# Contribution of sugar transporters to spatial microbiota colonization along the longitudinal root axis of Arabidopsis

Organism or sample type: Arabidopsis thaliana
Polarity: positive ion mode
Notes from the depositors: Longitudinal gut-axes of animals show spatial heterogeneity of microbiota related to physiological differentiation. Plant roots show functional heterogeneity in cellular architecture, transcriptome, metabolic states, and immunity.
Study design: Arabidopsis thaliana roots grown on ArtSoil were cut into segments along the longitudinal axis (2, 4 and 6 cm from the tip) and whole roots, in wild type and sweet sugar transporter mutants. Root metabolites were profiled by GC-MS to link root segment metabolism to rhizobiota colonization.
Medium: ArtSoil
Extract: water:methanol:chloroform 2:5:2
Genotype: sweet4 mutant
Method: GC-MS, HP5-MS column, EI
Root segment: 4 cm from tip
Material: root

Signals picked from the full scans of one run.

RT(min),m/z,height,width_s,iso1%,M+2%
16.26,341.0,2.2e4,2,33,29
16.44,319.2,2.8e4,2,30,16
16.55,204.1,2.3e4,2,-,-
16.97,333.1,3.1e4,2,32,18
17.05,117.0,5.7e5,2,10,5
17.05,132.0,3.5e5,2,-,-
17.05,73.1,3.2e5,2,10,-
17.05,129.0,2.4e5,2,13,-
17.05,145.1,2.4e5,2,14,-
17.05,75.0,2.3e5,2,7,7
17.05,131.0,8.8e4,2,-,-
17.05,201.1,8.4e4,2,-,-
17.05,133.0,7.7e4,2,-,-
17.05,69.1,4.6e4,2,-,-
17.05,83.1,3.3e4,2,-,-
17.05,97.1,3.0e4,2,-,-
17.05,116.0,3.0e4,2,-,-
17.05,187.1,2.8e4,2,-,-
17.05,95.1,2.8e4,2,-,-
17.05,98.1,2.3e4,2,-,-
17.05,143.0,2.1e4,2,-,-
17.05,134.0,2.0e4,2,-,-
17.05,71.1,1.8e4,2,-,-
17.06,341.3,8.0e5,1,27,7
17.06,356.3,1.1e5,1,28,7
17.06,313.2,5.1e4,2,24,-
17.06,297.3,4.4e4,2,25,-
17.06,257.2,3.1e4,2,24,8
17.06,185.1,2.9e4,2,20,-
17.06,159.1,2.6e4,2,17,7
17.06,81.1,2.2e4,2,-,-
17.06,111.1,1.9e4,2,-,-
17.08,202.1,5.2e4,2,22,17
17.09,211.0,2.4e4,2,16,-
17.10,299.1,4.5e4,2,-,-
17.10,227.0,3.7e4,2,21,-
17.10,315.1,2.8e4,2,27,26
17.10,243.1,2.2e4,3,-,-
17.12,156.1,3.3e4,2,-,-
17.12,183.1,2.6e4,2,19,-
17.12,128.1,2.3e4,2,-,-
17.12,414.2,1.8e5,2,36,17
17.12,242.1,5.5e4,2,-,-
17.12,325.1,2.5e4,2,34,-
17.20,333.1,3.1e4,2,-,-
17.29,73.1,8.6e4,2,10,-
17.29,221.1,8.3e4,2,25,14
17.29,281.0,6.7e4,2,28,18
17.29,295.1,2.2e4,2,32,20
17.29,429.1,1.2e5,2,42,29
17.29,355.1,1.2e5,2,37,23
17.29,207.0,4.0e4,2,24,16
17.29,341.0,2.7e4,2,36,22
17.38,218.1,2.3e4,2,23,11
17.92,73.1,4.6e4,2,10,-
17.92,299.1,3.6e4,2,25,15
17.92,387.2,2.9e4,2,37,21
18.24,207.0,5.6e4,2,22,14
18.24,295.1,3.3e4,2,30,21
18.24,355.1,1.1e5,2,36,23
18.24,281.0,1.1e5,2,29,18
18.24,221.1,1.1e5,2,24,14
18.24,73.1,1.1e5,2,9,-
18.24,429.1,1.1e5,2,41,29
18.24,503.2,5.3e4,2,51,-
18.24,341.0,3.3e4,2,-,-
18.24,505.2,1.9e4,2,35,14
18.25,191.0,1.8e4,2,20,-
18.25,217.1,2.1e4,3,26,-
18.65,204.1,2.5e4,2,23,10
18.95,204.1,2.5e4,2,24,12
19.01,204.1,5.9e4,2,23,9
19.04,217.1,1.9e4,3,-,-
19.13,73.1,1.2e5,2,10,-
19.13,207.0,7.5e4,2,23,13
19.13,355.1,2.1e5,2,36,23
19.13,221.1,1.6e5,2,24,13
19.13,281.0,1.4e5,2,27,16
19.13,429.1,1.1e5,2,43,-
19.13,295.1,4.8e4,2,31,19
19.13,503.2,4.8e4,2,51,-
19.13,341.0,4.2e4,2,32,24
19.13,431.1,3.3e4,2,30,12
19.13,267.0,2.5e4,1,26,18
19.13,415.1,2.0e4,2,39,27
19.13,369.1,1.9e4,2,41,26
19.13,401.0,1.8e4,2,36,28
19.13,505.1,1.7e4,2,40,17
19.51,186.1,3.9e4,2,16,7
19.96,361.2,2.4e6,2,33,16
19.96,217.1,7.6e5,2,23,10
19.96,73.1,6.0e5,2,9,11
19.96,147.1,4.5e5,2,16,11
19.96,437.2,3.9e5,2,39,21
19.96,271.1,3.0e5,2,23,11
19.96,169.1,2.4e5,2,16,8
19.96,103.1,1.7e5,2,10,5
19.96,243.1,1.6e5,2,23,28
19.96,129.0,1.5e5,2,14,24
19.96,319.1,1.4e5,2,-,-
19.96,191.1,1.2e5,2,18,11
19.96,204.1,7.8e4,2,-,-
19.96,205.1,6.9e4,2,-,-
19.96,230.1,6.0e4,2,-,-
19.96,189.1,5.6e4,2,-,-
19.96,320.2,5.4e4,2,-,-
19.96,257.1,4.7e4,2,24,-
19.96,133.0,4.7e4,2,15,12
19.96,229.1,4.6e4,2,-,-
19.96,231.1,4.1e4,2,-,-
19.96,117.0,4.0e4,2,13,14
19.96,157.0,3.8e4,2,15,19
19.96,305.1,2.9e4,2,-,-
19.96,143.0,2.8e4,2,16,-
19.96,259.1,2.6e4,2,25,12
19.96,155.0,2.5e4,2,-,-
19.96,321.2,2.5e4,2,25,15
19.96,203.1,2.5e4,2,-,-
19.96,345.1,2.4e4,2,32,-
19.96,215.1,2.2e4,2,-,-
19.96,291.1,2.1e4,2,-,-
19.96,206.1,1.9e4,2,-,-
19.96,247.1,1.7e4,2,23,24
19.96,355.1,2.5e5,2,36,24
19.96,221.1,2.1e5,2,23,14
19.96,429.1,1.8e5,2,42,-
19.96,451.3,1.6e5,2,42,22
19.96,281.0,1.5e5,2,27,18
19.96,207.0,1.0e5,2,20,13
19.96,331.1,7.0e4,2,33,25
19.96,295.1,6.6e4,2,29,19
19.96,431.1,5.8e4,2,30,15
19.96,341.0,4.7e4,2,34,27
19.96,369.1,3.2e4,2,37,24
19.96,267.0,2.5e4,2,28,23
19.96,415.1,2.3e4,2,42,29
19.96,327.0,1.7e4,2,30,27
19.96,450.2,1.7e4,2,-,-
19.97,503.2,4.3e4,2,51,-
19.97,401.0,2.2e4,2,36,29
20.02,239.2,1.9e4,1,17,-
20.11,204.1,2.3e4,2,23,10
20.11,239.2,2.3e4,2,19,5
20.58,185.1,4.7e4,1,11,-
20.58,361.2,2.0e4,2,34,16
20.66,217.1,1.7e4,2,-,-
20.67,204.1,2.8e4,2,25,12
20.67,361.2,2.1e4,2,38,19
20.74,73.1,1.1e5,2,9,-
20.74,355.1,1.8e5,2,36,22
20.74,221.1,1.7e5,2,24,13
20.74,429.1,1.4e5,2,43,-
20.74,281.0,1.4e5,2,29,18
20.74,295.1,5.6e4,2,31,18
20.74,431.1,4.4e4,2,29,12
20.74,341.0,4.0e4,2,36,25
20.74,369.1,2.7e4,2,37,25
20.74,267.0,2.2e4,2,29,22
20.74,208.0,2.1e4,2,-,-
20.74,505.2,1.9e4,2,36,18
20.74,503.2,5.2e4,2,51,-
20.74,415.0,1.7e4,2,41,-
21.12,267.2,2.2e4,2,22,-
21.21,267.2,2.7e4,3,22,-
21.47,221.1,1.4e5,2,24,14
21.47,73.1,9.1e4,2,10,-
21.47,355.1,1.5e5,2,36,24
21.47,281.0,1.2e5,2,29,19
21.47,429.1,1.0e5,2,42,30
21.47,295.1,4.8e4,2,32,18
21.47,503.2,4.1e4,2,48,-
21.47,341.0,3.4e4,2,33,26
21.47,369.1,2.3e4,2,41,26
21.47,267.0,1.8e4,2,28,22
21.61,204.1,2.6e4,2,24,12
21.63,217.1,2.4e4,2,-,-
21.63,191.0,2.1e4,2,22,-
21.95,73.1,5.8e4,2,-,-
21.95,361.2,3.9e4,2,31,16
21.95,217.1,3.8e4,2,25,15
21.95,324.1,4.2e4,2,31,13
21.99,204.1,1.4e5,2,21,10
21.99,191.0,2.9e4,2,-,-
22.15,355.1,1.3e5,2,36,24
22.15,221.1,1.2e5,2,24,13
22.15,281.0,1.0e5,2,29,18
22.15,73.1,8.4e4,2,10,-
22.15,295.1,4.6e4,2,28,19
22.15,341.0,3.3e4,2,32,23
22.15,503.2,3.1e4,2,49,-
22.15,267.0,1.7e4,2,27,24
22.16,429.1,8.9e4,2,44,-
22.16,431.1,2.8e4,2,32,13
22.16,369.1,2.1e4,2,37,28
22.88,221.1,7.7e4,2,23,14
22.88,355.1,7.6e4,2,36,24
22.88,73.1,5.6e4,3,-,-
22.88,281.0,7.0e4,3,28,19
22.88,429.1,5.5e4,2,41,-
22.88,295.1,2.7e4,2,30,19
22.88,341.0,2.1e4,2,36,-
22.88,503.1,2.0e4,2,51,-
23.05,297.1,2.2e4,2,27,-
23.32,129.0,1.7e4,2,-,-
23.52,83.1,3.2e4,2,10,-
23.52,129.0,2.5e4,2,-,-
23.52,255.2,2.3e4,2,21,22
23.52,394.4,1.8e4,2,37,8
23.52,484.4,1.8e4,2,40,12
23.67,217.1,3.1e4,3,-,-
23.68,393.2,2.6e4,2,40,18
23.68,73.1,5.0e4,4,-,-
23.70,221.1,5.6e4,2,23,15
23.70,281.0,4.8e4,3,30,19
23.70,429.1,3.3e4,3,45,-
23.71,355.1,4.7e4,3,37,24
23.71,295.1,1.9e4,3,30,20
23.92,119.1,4.2e4,2,-,-
23.92,69.1,2.5e4,2,12,-
23.92,396.4,1.6e5,2,32,7
23.92,357.4,1.5e5,2,29,4
23.92,129.1,1.4e5,2,17,22
23.92,381.4,6.5e4,2,30,6
23.92,95.1,5.0e4,2,-,-
23.92,121.1,5.0e4,2,-,-
23.92,145.1,4.9e4,2,-,-
23.92,255.2,4.4e4,2,24,10
23.92,107.1,4.2e4,2,-,-
23.92,133.1,3.8e4,2,-,-
23.92,159.1,3.6e4,2,-,-
23.92,81.1,3.5e4,2,12,-
23.92,161.1,3.5e4,2,-,-
23.92,105.1,3.2e4,2,-,-
23.92,109.1,3.0e4,2,-,-
23.92,135.1,2.9e4,2,-,-
23.92,217.1,2.8e4,3,-,-
23.92,163.1,2.8e4,2,18,28
23.92,160.1,2.8e4,2,-,-
23.92,143.1,2.6e4,2,-,-
23.92,120.1,2.4e4,2,-,-
23.92,93.1,2.4e4,2,-,-
23.92,85.1,2.4e4,2,9,-
23.92,71.1,2.3e4,2,11,-
23.92,173.1,2.0e4,2,-,-
23.92,91.0,2.0e4,2,-,-
23.92,203.1,1.7e4,2,-,-
23.92,111.1,1.7e4,2,14,26
23.92,123.1,1.7e4,2,18,-
23.93,486.5,6.5e4,2,42,11
23.93,73.1,5.2e4,3,-,-
23.93,356.3,4.3e4,2,-,-
23.93,275.3,3.0e4,2,24,5
23.93,149.1,2.6e4,3,16,-
23.93,213.1,2.6e4,2,-,-
23.93,471.4,2.0e4,2,39,12
24.67,429.1,2.1e4,3,42,-
24.68,221.1,3.6e4,3,24,15
24.68,355.1,3.0e4,3,38,26
25.84,221.1,2.4e4,4,24,16
25.84,355.1,2.1e4,3,-,-
